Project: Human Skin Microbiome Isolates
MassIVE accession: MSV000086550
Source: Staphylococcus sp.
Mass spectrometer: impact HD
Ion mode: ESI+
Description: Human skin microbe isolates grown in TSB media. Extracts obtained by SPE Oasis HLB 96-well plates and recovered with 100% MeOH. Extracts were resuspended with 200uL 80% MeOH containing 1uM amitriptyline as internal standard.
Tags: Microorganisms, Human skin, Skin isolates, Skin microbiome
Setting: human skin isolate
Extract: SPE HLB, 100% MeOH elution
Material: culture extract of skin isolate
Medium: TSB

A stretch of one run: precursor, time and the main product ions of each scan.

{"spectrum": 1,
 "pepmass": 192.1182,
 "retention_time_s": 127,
 "mz_values": [79.0213, 103.0243, 105.0141, 105.0396, 106.0463, 107.0202, 135.0182, 136.9296, 164.9606],
 "intensity_values": [10, 33, 5, 100, 9, 17, 18, 6, 8]}

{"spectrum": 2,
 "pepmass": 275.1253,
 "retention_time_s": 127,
 "mz_values": [118.0379, 132.0542, 144.0566, 146.0350, 157.0517, 158.0616, 164.9612, 170.0379, 188.0495, 189.0467],
 "intensity_values": [32, 26, 27, 100, 8, 20, 6, 7, 41, 6]}

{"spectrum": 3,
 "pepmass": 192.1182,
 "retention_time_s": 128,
 "mz_values": [79.0202, 91.0210, 103.0251, 105.0402, 106.0434, 107.0212, 135.0181, 146.9506, 164.9646],
 "intensity_values": [11, 9, 12, 100, 5, 14, 13, 4, 8]}

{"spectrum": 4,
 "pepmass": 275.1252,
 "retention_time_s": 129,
 "mz_values": [118.0367, 130.0372, 132.0544, 136.0504, 143.0483, 144.0552, 146.0356, 158.0612, 170.0372, 188.0501],
 "intensity_values": [33, 9, 18, 7, 10, 27, 100, 12, 6, 30]}

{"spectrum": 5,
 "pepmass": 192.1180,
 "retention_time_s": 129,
 "mz_values": [72.9030, 79.0199, 91.0257, 98.0292, 103.0252, 105.0401, 106.0434, 116.9360, 130.9753, 135.0166],
 "intensity_values": [7, 11, 5, 7, 21, 100, 10, 6, 6, 8]}

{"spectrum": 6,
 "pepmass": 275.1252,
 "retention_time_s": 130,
 "mz_values": [118.0384, 130.9763, 132.0545, 136.0505, 144.0543, 146.0351, 148.9868, 158.0598, 170.0364, 188.0504],
 "intensity_values": [38, 17, 22, 10, 29, 100, 10, 20, 18, 39]}

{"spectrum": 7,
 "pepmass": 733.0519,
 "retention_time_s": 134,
 "mz_values": [115.0088, 130.9747, 148.9870, 167.0011, 377.0086, 386.0123, 622.0294, 623.0309, 644.0107, 645.0101],
 "intensity_values": [8, 5, 5, 3, 15, 3, 22, 3, 100, 9]}

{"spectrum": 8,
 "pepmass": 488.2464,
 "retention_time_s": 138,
 "mz_values": [70.0298, 120.0534, 127.0593, 129.0740, 147.0520, 217.1157, 244.1135, 245.1112, 341.1712, 342.1714],
 "intensity_values": [31, 69, 28, 29, 44, 64, 100, 42, 71, 38]}

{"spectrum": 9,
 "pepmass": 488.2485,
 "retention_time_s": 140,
 "mz_values": [70.0311, 120.0528, 129.0760, 147.0524, 183.1286, 244.1140, 245.1138, 341.1707, 342.1751, 357.2024],
 "intensity_values": [28, 53, 33, 68, 41, 100, 37, 61, 36, 30]}

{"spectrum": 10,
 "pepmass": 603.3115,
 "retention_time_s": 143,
 "mz_values": [70.0299, 129.0749, 136.0496, 147.0521, 171.0526, 189.0660, 197.1089, 244.1131, 245.1161, 603.3109],
 "intensity_values": [9, 10, 12, 13, 11, 8, 18, 100, 9, 22]}

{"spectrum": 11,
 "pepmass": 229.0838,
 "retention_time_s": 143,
 "mz_values": [70.0297, 84.0116, 122.9950, 124.9917, 125.0439, 134.9964, 153.0785, 158.0732, 181.0756, 182.0774],
 "intensity_values": [5, 4, 4, 4, 43, 6, 13, 4, 100, 5]}

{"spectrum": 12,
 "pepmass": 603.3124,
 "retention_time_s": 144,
 "mz_values": [70.0292, 136.0495, 147.0516, 155.0586, 169.1107, 197.1081, 233.1104, 244.1128, 245.1162, 603.3113],
 "intensity_values": [8, 8, 15, 10, 15, 22, 8, 100, 16, 22]}

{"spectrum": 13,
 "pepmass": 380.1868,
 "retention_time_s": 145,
 "mz_values": [70.0298, 84.0114, 129.0753, 130.0228, 147.0521, 255.0933, 272.1214, 273.1226, 315.1674, 375.1713],
 "intensity_values": [16, 17, 17, 55, 45, 23, 100, 16, 56, 39]}

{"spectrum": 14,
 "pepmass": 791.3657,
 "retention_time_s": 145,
 "mz_values": [129.0757, 171.0410, 172.0455, 189.0665, 299.1606, 614.2916, 632.3061, 676.2982, 747.3723, 791.3600],
 "intensity_values": [29, 100, 14, 15, 15, 14, 23, 16, 17, 38]}

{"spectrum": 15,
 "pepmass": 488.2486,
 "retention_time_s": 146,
 "mz_values": [70.0297, 104.0224, 147.0515, 183.1280, 211.1261, 244.1126, 260.1458, 341.1714, 342.1741, 357.2034],
 "intensity_values": [47, 45, 97, 100, 42, 55, 32, 37, 58, 41]}

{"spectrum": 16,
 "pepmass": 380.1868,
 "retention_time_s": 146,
 "mz_values": [70.0303, 130.0235, 147.0518, 183.1274, 213.0674, 227.0964, 255.0940, 272.1215, 315.1661, 375.1722],
 "intensity_values": [12, 66, 38, 13, 14, 13, 20, 100, 53, 39]}

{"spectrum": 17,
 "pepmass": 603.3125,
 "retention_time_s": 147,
 "mz_values": [136.0496, 147.0515, 169.1113, 171.0548, 197.1083, 233.1128, 244.1134, 245.1167, 407.1855, 603.3141],
 "intensity_values": [8, 16, 14, 10, 19, 7, 100, 13, 10, 19]}

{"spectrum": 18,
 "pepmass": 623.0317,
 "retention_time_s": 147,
 "mz_values": [331.9436, 393.9636, 413.9707, 415.9661, 455.9824, 475.9909, 477.9858, 540.0037, 558.0156, 623.0313],
 "intensity_values": [11, 23, 15, 15, 20, 21, 41, 100, 33, 91]}

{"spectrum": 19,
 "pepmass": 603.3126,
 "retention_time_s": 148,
 "mz_values": [136.0499, 147.0515, 169.1111, 197.1091, 233.1122, 244.1134, 245.1158, 261.1089, 407.1841, 603.3122],
 "intensity_values": [10, 16, 13, 19, 6, 100, 14, 7, 8, 19]}

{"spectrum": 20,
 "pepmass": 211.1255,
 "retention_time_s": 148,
 "mz_values": [70.0292, 98.0297, 103.0238, 114.0620, 120.0528, 138.1019, 154.0492, 167.0378, 185.0498, 211.1257],
 "intensity_values": [33, 41, 24, 27, 100, 31, 55, 14, 17, 58]}

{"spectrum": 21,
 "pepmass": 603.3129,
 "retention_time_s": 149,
 "mz_values": [70.0303, 136.0500, 147.0513, 169.1111, 197.1089, 233.1115, 244.1134, 245.1156, 407.1847, 603.3113],
 "intensity_values": [7, 11, 20, 14, 19, 8, 100, 14, 11, 17]}

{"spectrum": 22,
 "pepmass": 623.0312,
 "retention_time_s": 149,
 "mz_values": [331.9434, 393.9629, 413.9705, 415.9662, 455.9816, 475.9894, 477.9837, 540.0035, 558.0146, 623.0309],
 "intensity_values": [10, 21, 13, 13, 20, 20, 38, 100, 32, 95]}

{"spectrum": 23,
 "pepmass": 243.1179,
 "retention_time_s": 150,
 "mz_values": [84.0113, 86.0638, 105.0388, 120.0531, 122.9991, 132.0744, 154.0491, 167.0316, 197.1082, 227.0664],
 "intensity_values": [100, 91, 13, 20, 8, 34, 12, 10, 10, 50]}

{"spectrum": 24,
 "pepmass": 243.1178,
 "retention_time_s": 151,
 "mz_values": [84.0109, 86.0633, 120.0524, 122.9984, 132.0746, 139.0327, 154.0464, 166.0460, 197.1087, 227.0668],
 "intensity_values": [100, 77, 20, 12, 21, 8, 10, 10, 12, 49]}

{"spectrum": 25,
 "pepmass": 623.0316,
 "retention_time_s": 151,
 "mz_values": [331.9435, 393.9632, 413.9689, 415.9659, 455.9811, 475.9889, 477.9851, 540.0037, 558.0143, 623.0316],
 "intensity_values": [12, 24, 12, 14, 19, 22, 36, 100, 31, 100]}

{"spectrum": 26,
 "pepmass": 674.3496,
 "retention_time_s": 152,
 "mz_values": [147.0517, 227.0852, 233.1116, 244.1132, 245.1161, 261.1086, 268.1512, 407.1850, 504.2412, 505.2439],
 "intensity_values": [10, 4, 13, 100, 14, 8, 5, 5, 19, 6]}

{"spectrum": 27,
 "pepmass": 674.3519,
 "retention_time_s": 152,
 "mz_values": [147.0519, 227.0860, 233.1115, 244.1134, 245.1162, 261.1083, 268.1509, 407.1861, 504.2415, 505.2444],
 "intensity_values": [11, 4, 14, 100, 14, 9, 5, 4, 17, 6]}

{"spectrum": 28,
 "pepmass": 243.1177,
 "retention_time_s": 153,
 "mz_values": [70.0301, 84.0109, 84.0481, 86.0635, 120.0523, 132.0751, 154.0503, 166.0443, 182.0615, 227.0684],
 "intensity_values": [10, 100, 9, 61, 14, 17, 8, 10, 8, 38]}

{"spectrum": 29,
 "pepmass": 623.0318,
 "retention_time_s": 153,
 "mz_values": [331.9435, 393.9633, 413.9705, 415.9660, 455.9822, 475.9890, 477.9848, 540.0038, 558.0139, 623.0315],
 "intensity_values": [11, 21, 13, 11, 18, 22, 37, 100, 31, 91]}

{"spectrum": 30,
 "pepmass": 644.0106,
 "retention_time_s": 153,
 "mz_values": [70.0299, 115.0567, 127.0586, 129.0760, 155.0583, 171.0543, 189.0658, 226.1021, 244.1144, 644.0103],
 "intensity_values": [45, 41, 68, 90, 85, 100, 47, 40, 43, 49]}
